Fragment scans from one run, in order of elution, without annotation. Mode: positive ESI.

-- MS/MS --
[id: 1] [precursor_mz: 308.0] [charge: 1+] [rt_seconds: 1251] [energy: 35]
 m/z (Th) abundance
    175.0        91
    202.1       270
    208.1        69
    209.1        88
    244.1       899
    245.1       121
    266.0       514
    280.0       999

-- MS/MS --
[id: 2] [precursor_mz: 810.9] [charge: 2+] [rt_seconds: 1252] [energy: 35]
 m/z (Th) abundance
    666.1       226
    679.9       569
    680.5       390
    722.4       138
    723.0       116
    728.0        68
    736.4       999
    737.0       671
    788.1       301
    793.2       131
    801.7        56
    994.5        56
   1065.5        97
   1066.5        71
   1164.5       280
   1165.5       161
   1221.5       116
   1222.6        66

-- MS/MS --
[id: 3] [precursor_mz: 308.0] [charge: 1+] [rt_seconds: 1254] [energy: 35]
 m/z (Th) abundance
    174.9        84
    202.0       285
    208.1        80
    209.1        87
    244.1       871
    245.1       119
    266.0       515
    280.0       999

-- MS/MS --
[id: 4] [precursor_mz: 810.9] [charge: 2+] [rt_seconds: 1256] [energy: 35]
 m/z (Th) abundance
    665.8       117
    666.5        76
    679.8       534
    680.5       345
    722.4        90
    723.1       112
    727.7        92
    736.4       999
    737.0       743
    788.1       296
    793.2       127
    994.5        67
   1065.5       112
   1066.5        62
   1164.6       275
   1165.6       144
   1221.5       115
   1222.6        72

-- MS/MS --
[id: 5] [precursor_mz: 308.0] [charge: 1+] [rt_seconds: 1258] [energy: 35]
 m/z (Th) abundance
    175.0        89
    202.0       291
    208.1        71
    209.1        98
    244.1       860
    245.1       129
    265.9       507
    280.0       999

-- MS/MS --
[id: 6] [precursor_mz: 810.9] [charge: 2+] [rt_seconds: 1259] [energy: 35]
 m/z (Th) abundance
    666.1       146
    680.2       524
    722.6       114
    727.8        50
    736.6       999
    787.9        97
    788.5        75
    793.2        65
   1065.4        81
   1164.5       173
   1165.6        85
   1221.6        65
   1222.6        46

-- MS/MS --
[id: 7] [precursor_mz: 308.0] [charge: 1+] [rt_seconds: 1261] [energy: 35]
 m/z (Th) abundance
    175.1        77
    202.0       275
    208.1        75
    209.1        89
    244.0       848
    245.0       114
    265.9       510
    280.0       999

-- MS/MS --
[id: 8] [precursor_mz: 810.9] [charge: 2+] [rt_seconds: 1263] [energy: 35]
 m/z (Th) abundance
    665.9        93
    666.5        70
    680.1       532
    681.0        47
    722.6       134
    727.7        49
    736.6       999
    737.5        87
    788.1       185
    793.4        50
    994.5        46
   1065.5        77
   1164.5       170
   1165.6        87
   1221.6        80
   1222.6        45

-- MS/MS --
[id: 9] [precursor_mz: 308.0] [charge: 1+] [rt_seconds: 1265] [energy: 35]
 m/z (Th) abundance
    175.1        88
    202.0       277
    208.1        84
    209.2        95
    244.0       911
    245.0       123
    266.0       536
    280.0       999

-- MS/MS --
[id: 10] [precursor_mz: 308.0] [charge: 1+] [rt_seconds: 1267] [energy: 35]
 m/z (Th) abundance
    175.1        82
    202.0       285
    208.0        80
    209.2        92
    244.0       910
    245.0       118
    266.0       533
    280.0       999

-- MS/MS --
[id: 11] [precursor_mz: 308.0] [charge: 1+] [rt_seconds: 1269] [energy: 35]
 m/z (Th) abundance
    175.0        85
    202.0       298
    208.0        88
    209.1        96
    244.0       908
    245.0       117
    266.0       524
    280.1       999

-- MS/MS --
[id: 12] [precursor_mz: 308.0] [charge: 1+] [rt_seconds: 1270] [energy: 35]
 m/z (Th) abundance
    175.0        96
    202.0       276
    208.1        72
    209.1        99
    244.0       868
    245.1       133
    266.0       554
    280.0       999

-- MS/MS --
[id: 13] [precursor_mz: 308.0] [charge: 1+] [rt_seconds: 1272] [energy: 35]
 m/z (Th) abundance
    175.0        80
    202.0       282
    208.1        66
    209.2        85
    244.1       890
    245.1       117
    265.9       547
    280.0       999

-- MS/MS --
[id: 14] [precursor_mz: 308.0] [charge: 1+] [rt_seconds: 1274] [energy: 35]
 m/z (Th) abundance
    175.0        95
    180.1        40
    202.0       264
    208.0        76
    209.2        98
    244.1       870
    245.0       125
    265.9       551
    280.0       999

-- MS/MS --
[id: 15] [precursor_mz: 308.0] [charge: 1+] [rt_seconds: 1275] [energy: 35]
 m/z (Th) abundance
    175.1        75
    202.0       280
    208.1        69
    209.2        79
    244.0       912
    245.1       130
    266.0       530
    280.0       999

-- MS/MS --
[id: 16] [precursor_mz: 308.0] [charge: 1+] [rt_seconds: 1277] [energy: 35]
 m/z (Th) abundance
    175.0        87
    202.1       304
    208.1        89
    209.1        93
    244.0       915
    245.1       131
    266.0       534
    280.0       999

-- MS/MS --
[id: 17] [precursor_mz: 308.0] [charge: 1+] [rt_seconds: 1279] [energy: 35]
 m/z (Th) abundance
    175.0        91
    202.0       278
    208.1        79
    209.1        94
    244.1       879
    245.1       126
    265.9       543
    280.0       999

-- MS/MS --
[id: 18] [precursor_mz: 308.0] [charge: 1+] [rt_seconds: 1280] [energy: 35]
 m/z (Th) abundance
    175.1        79
    202.1       282
    208.1        72
    209.1        86
    244.1       859
    245.1       126
    266.0       539
    280.0       999

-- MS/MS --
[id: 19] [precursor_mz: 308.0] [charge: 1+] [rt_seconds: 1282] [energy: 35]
 m/z (Th) abundance
    175.0        77
    202.1       278
    208.1        79
    209.2        91
    244.1       902
    245.1       126
    266.0       548
    280.0       999

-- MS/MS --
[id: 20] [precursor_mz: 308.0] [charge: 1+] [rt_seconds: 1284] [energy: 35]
 m/z (Th) abundance
    175.0        89
    202.1       306
    208.1        73
    209.1       102
    244.1       905
    245.1       137
    266.0       538
    280.0       999

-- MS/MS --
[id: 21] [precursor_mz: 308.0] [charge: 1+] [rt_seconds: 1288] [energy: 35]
 m/z (Th) abundance
    175.1        90
    202.0       284
    208.1        77
    209.2       107
    244.0       866
    245.0       114
    265.9       525
    280.0       999

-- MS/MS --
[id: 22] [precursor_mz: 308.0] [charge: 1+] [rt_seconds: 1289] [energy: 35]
 m/z (Th) abundance
    175.0        89
    202.0       277
    208.1        74
    209.1       100
    244.1       866
    245.1       132
    266.0       532
    280.1       999

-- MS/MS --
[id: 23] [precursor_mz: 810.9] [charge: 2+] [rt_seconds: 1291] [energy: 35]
 m/z (Th) abundance
    665.9       105
    666.6        65
    680.0       503
    681.0        54
    722.5        94
    723.1        54
    727.8        50
    736.6       999
    737.4        62
    787.9       103
    788.6        88
    793.2        75
    994.5        41
   1065.5        78
   1164.5       169
   1165.5        87
   1221.6        65
   1222.6        42

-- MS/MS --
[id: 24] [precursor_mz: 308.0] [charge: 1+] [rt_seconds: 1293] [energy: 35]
 m/z (Th) abundance
    175.0        83
    202.0       290
    208.1        73
    209.1        87
    244.0       909
    245.1       124
    265.9       536
    280.0       999

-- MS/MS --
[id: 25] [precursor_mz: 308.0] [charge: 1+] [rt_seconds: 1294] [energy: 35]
 m/z (Th) abundance
    175.0        90
    202.0       291
    208.1        78
    209.1        95
    244.0       881
    245.1       125
    266.0       527
    280.0       999

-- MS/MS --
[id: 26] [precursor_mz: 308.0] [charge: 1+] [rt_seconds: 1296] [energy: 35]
 m/z (Th) abundance
    175.0        97
    202.0       288
    208.1        71
    209.1       100
    244.1       925
    245.1       121
    265.9       549
    280.0       999

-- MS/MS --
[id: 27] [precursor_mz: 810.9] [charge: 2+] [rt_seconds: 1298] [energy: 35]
 m/z (Th) abundance
    665.9       148
    666.5        98
    679.8       501
    680.5       436
    722.6       237
    727.8        95
    736.4       999
    737.0       760
    788.1       277
    793.4        87
    801.6        69
    994.4        62
   1065.5       115
   1066.5        67
   1164.5       276
   1165.5       168
   1221.6       125
   1222.6        68

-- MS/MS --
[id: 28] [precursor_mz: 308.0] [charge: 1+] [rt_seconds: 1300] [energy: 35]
 m/z (Th) abundance
    175.0        88
    202.0       277
    208.1        73
    209.1        84
    244.0       900
    245.0       123
    266.0       544
    280.0       999

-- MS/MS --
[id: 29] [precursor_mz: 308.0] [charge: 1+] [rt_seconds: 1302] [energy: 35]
 m/z (Th) abundance
    175.0        85
    202.0       271
    208.1        68
    209.1        97
    244.0       907
    245.1       115
    266.0       530
    280.0       999

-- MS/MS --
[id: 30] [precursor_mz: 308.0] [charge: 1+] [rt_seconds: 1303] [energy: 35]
 m/z (Th) abundance
    175.1        93
    202.0       275
    208.1        76
    209.2        91
    244.1       882
    245.1       134
    265.9       523
    280.0       999

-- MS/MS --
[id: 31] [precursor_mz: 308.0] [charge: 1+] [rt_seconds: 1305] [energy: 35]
 m/z (Th) abundance
    175.0        79
    202.0       263
    208.1        72
    209.1        91
    244.1       866
    245.2       123
    266.0       518
    280.0       999

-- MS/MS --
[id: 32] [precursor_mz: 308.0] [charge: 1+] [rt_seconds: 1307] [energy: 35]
 m/z (Th) abundance
    175.1        84
    202.0       286
    208.1        72
    209.1        99
    244.0       909
    245.0       132
    266.0       544
    280.0       999

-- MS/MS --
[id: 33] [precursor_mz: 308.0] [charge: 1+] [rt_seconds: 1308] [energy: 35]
 m/z (Th) abundance
    174.9        83
    202.0       280
    208.1        81
    209.2       101
    244.0       846
    245.1       126
    265.9       522
    280.0       999

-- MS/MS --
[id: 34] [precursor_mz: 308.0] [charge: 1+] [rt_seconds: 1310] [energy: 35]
 m/z (Th) abundance
    175.0        89
    202.0       305
    208.1        78
    209.2       107
    244.1       893
    245.1       126
    265.9       577
    280.0       999

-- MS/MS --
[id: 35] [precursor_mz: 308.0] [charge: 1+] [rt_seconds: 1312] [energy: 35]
 m/z (Th) abundance
    175.0        86
    202.0       297
    208.1        86
    209.1        88
    244.0       898
    245.1       110
    265.9       522
    280.0       999

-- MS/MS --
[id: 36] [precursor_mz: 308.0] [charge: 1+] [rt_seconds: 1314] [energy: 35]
 m/z (Th) abundance
    175.1        82
    202.0       280
    208.1        78
    209.2        93
    244.1       877
    245.1       134
    265.9       541
    280.0       999

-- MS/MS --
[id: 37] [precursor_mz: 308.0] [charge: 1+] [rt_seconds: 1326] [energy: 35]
 m/z (Th) abundance
    175.0        81
    202.0       281
    208.1        77
    209.1        89
    244.0       915
    245.0       135
    266.0       531
    280.0       999

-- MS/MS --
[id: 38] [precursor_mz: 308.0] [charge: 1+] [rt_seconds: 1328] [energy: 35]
 m/z (Th) abundance
    175.1        83
    202.0       289
    208.1        70
    209.2        89
    244.1       859
    245.2       119
    265.9       527
    280.1       999

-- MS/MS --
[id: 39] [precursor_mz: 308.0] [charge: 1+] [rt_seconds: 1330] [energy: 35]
 m/z (Th) abundance
    175.0        87
    202.1       283
    208.1        87
    209.2        95
    244.0       881
    245.1       123
    265.9       521
    280.0       999

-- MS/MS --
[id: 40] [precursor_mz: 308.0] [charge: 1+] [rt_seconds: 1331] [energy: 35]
 m/z (Th) abundance
    175.1        76
    202.0       279
    208.0        73
    209.1       104
    244.0       899
    245.0       130
    265.9       568
    280.0       999

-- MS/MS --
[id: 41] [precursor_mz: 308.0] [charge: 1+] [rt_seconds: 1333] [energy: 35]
 m/z (Th) abundance
    175.0        89
    202.0       290
    208.1        76
    209.2        92
    244.1       907
    245.1       138
    265.9       529
    280.0       999

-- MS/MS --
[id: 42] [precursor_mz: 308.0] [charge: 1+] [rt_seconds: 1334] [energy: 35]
 m/z (Th) abundance
    175.1        89
    202.1       278
    208.1        81
    209.1        85
    244.0       880
    245.0       132
    265.9       530
    280.0       999

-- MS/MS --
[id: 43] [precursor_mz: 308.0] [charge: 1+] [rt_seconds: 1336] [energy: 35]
 m/z (Th) abundance
    175.0        85
    202.0       276
    208.1        78
    209.2        97
    244.0       845
    245.1       119
    266.0       530
    280.0       999

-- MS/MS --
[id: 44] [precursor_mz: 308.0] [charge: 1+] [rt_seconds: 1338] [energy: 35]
 m/z (Th) abundance
    174.9        91
    202.0       301
    208.1        67
    209.1        92
    244.0       915
    245.0       134
    266.0       520
    280.0       999

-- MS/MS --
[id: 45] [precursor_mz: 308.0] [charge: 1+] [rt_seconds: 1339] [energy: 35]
 m/z (Th) abundance
    175.0        80
    202.0       296
    208.1        74
    209.1        81
    244.1       874
    245.1       134
    266.0       518
    280.0       999

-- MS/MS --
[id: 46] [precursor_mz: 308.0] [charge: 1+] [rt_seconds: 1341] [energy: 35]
 m/z (Th) abundance
    175.0        95
    202.0       293
    208.1        74
    209.2        81
    244.0       852
    245.1       119
    266.0       520
    280.0       999

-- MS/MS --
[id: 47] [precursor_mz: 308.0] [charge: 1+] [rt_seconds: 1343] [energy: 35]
 m/z (Th) abundance
    175.0        89
    202.0       277
    208.1        67
    209.1        89
    244.0       854
    245.1       118
    266.0       543
    280.0       999

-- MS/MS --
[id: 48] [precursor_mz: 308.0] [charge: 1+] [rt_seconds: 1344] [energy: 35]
 m/z (Th) abundance
    175.0        87
    202.0       291
    208.1        82
    209.1        94
    244.1       867
    245.1       131
    265.9       560
    280.0       999

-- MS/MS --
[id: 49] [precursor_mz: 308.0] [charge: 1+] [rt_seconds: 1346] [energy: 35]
 m/z (Th) abundance
    175.0        89
    202.0       287
    208.1        80
    209.1        87
    244.1       897
    245.1       122
    265.9       504
    280.0       999

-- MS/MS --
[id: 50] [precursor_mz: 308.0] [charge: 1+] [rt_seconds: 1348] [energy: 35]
 m/z (Th) abundance
    175.1        88
    202.0       291
    208.1        80
    209.2        97
    244.1       905
    245.1       124
    266.0       544
    280.0       999

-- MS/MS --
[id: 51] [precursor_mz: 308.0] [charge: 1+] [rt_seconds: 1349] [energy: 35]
 m/z (Th) abundance
    175.0        87
    202.1       281
    208.1        74
    209.2        91
    244.0       896
    245.1       130
    266.0       548
    280.0       999

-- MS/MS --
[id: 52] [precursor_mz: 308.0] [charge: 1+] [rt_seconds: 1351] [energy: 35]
 m/z (Th) abundance
    175.0        87
    202.0       307
    208.1        84
    209.1        96
    244.0       962
    245.0       120
    265.9       551
    280.0       999

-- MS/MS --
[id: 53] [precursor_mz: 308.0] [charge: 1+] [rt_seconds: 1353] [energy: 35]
 m/z (Th) abundance
    175.0        80
    202.0       289
    208.1        76
    209.2        95
    244.1       860
    245.0       122
    266.0       553
    280.0       999

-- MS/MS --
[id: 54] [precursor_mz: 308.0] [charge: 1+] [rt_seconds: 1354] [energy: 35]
 m/z (Th) abundance
    175.0        93
    180.2        43
    202.0       285
    208.1        79
    209.1        90
    244.1       882
    245.1       112
    266.0       519
    280.0       999

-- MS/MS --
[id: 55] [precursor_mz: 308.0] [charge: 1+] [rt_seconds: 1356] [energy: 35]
 m/z (Th) abundance
    175.0        85
    202.0       290
    208.1        83
    209.2        95
    244.1       911
    245.1       128
    266.0       534
    280.0       999

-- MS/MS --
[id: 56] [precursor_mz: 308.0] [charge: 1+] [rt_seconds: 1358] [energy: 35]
 m/z (Th) abundance
    175.1        82
    202.0       286
    208.1        74
    209.2        91
    244.0       850
    245.0       132
    266.0       571
    280.0       999

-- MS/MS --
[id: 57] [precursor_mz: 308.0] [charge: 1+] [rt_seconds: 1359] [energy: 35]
 m/z (Th) abundance
    175.1        82
    202.1       285
    208.1        79
    209.1        87
    244.0       889
    245.0       127
    266.0       505
    280.0       999

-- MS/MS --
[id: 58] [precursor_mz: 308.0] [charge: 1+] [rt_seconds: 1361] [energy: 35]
 m/z (Th) abundance
    175.0       100
    202.0       281
    208.1        75
    209.1        95
    244.1       883
    245.0       119
    265.9       540
    280.0       999

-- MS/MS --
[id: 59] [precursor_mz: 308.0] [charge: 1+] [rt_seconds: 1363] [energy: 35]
 m/z (Th) abundance
    175.0        95
    202.0       287
    208.1        75
    209.2        89
    244.1       899
    245.1       130
    266.0       531
    280.0       999

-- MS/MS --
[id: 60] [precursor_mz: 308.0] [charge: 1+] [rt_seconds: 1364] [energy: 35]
 m/z (Th) abundance
    175.0        81
    202.1       264
    208.1        80
    209.1        87
    244.1       896
    245.1       130
    265.9       551
    280.0       999

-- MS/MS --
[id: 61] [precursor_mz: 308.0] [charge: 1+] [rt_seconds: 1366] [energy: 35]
 m/z (Th) abundance
    175.0        88
    202.0       287
    208.1        70
    209.1        82
    244.1       911
    245.0       126
    266.0       539
    280.0       999

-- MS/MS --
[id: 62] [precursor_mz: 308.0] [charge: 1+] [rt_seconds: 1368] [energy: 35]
 m/z (Th) abundance
    175.0        87
    202.1       287
    208.1        75
    209.1       103
    244.0       912
    245.1       118
    266.0       560
    280.0       999

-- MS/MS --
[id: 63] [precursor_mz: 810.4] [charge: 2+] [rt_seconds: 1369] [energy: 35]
 m/z (Th) abundance
    666.1       232
    679.8       495
    680.5       377
    722.4       131
    723.0       131
    727.8        72
    736.4       999
    737.0       725
    787.9       173
    788.6       122
    793.2       111
    994.5        58
   1065.5       111
   1066.5        70
   1164.5       262
   1165.6       161
   1221.5       113
   1222.5        73

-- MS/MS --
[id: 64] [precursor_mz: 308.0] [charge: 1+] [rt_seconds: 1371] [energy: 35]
 m/z (Th) abundance
    175.0        88
    202.0       275
    208.1        64
    209.2        85
    244.1       869
    245.1       114
    265.9       539
    280.0       999

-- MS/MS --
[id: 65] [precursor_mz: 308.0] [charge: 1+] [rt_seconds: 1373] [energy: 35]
 m/z (Th) abundance
    175.0        89
    202.1       284
    208.1        83
    209.1        92
    244.1       877
    245.1       129
    266.0       521
    280.0       999

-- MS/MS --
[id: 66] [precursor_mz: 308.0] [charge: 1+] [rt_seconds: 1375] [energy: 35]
 m/z (Th) abundance
    175.1        88
    202.0       314
    208.1        85
    209.2        90
    244.1       892
    245.1       117
    266.0       558
    280.0       999

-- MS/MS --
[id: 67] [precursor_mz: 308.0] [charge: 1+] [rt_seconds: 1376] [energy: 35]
 m/z (Th) abundance
    175.1        82
    202.1       278
    208.1        71
    209.1        93
    244.0       858
    245.0       118
    266.0       550
    280.0       999

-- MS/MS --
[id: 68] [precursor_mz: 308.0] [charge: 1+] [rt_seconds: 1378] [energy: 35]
 m/z (Th) abundance
    175.0        86
    202.0       283
    208.1        72
    209.2        85
    244.0       896
    245.1       127
    266.0       520
    280.0       999

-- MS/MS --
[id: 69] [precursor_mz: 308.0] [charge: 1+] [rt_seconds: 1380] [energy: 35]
 m/z (Th) abundance
    175.0        92
    202.0       278
    208.1        67
    209.2        84
    244.0       862
    245.2       118
    265.9       539
    280.0       999

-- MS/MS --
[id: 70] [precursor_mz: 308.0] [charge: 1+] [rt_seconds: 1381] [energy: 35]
 m/z (Th) abundance
    175.0        81
    202.1       308
    208.1        56
    209.2        97
    244.0       912
    245.0       130
    266.0       521
    280.0       999

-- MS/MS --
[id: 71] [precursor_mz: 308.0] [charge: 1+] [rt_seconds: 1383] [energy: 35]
 m/z (Th) abundance
    175.0        80
    202.0       287
    208.1        71
    209.2        97
    244.0       894
    245.1       119
    265.9       513
    280.0       999

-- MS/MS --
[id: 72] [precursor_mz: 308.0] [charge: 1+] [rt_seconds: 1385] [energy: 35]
 m/z (Th) abundance
    175.0       100
    202.1       291
    208.1        82
    209.2        86
    244.1       870
    245.1       132
    266.0       556
    280.0       999

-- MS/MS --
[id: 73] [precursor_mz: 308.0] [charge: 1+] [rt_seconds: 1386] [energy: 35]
 m/z (Th) abundance
    175.0        86
    202.0       295
    208.1        64
    209.1        92
    244.0       929
    245.1       140
    265.9       542
    280.0       999

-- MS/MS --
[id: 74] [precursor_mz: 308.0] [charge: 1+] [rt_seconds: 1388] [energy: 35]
 m/z (Th) abundance
    175.0        90
    202.0       290
    208.1        84
    209.1        90
    244.1       914
    245.1       126
    265.9       545
    280.0       999

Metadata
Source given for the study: Jatropha curcas
MS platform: LTQ-FT (Thermo Fisher Scientific)
Run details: organism: Jatropha curcas; isolate: KDRI2022_MSR1_SSP003; tissue: leaf
Title: Jatropha curcas leaf metabolite analysis
Repository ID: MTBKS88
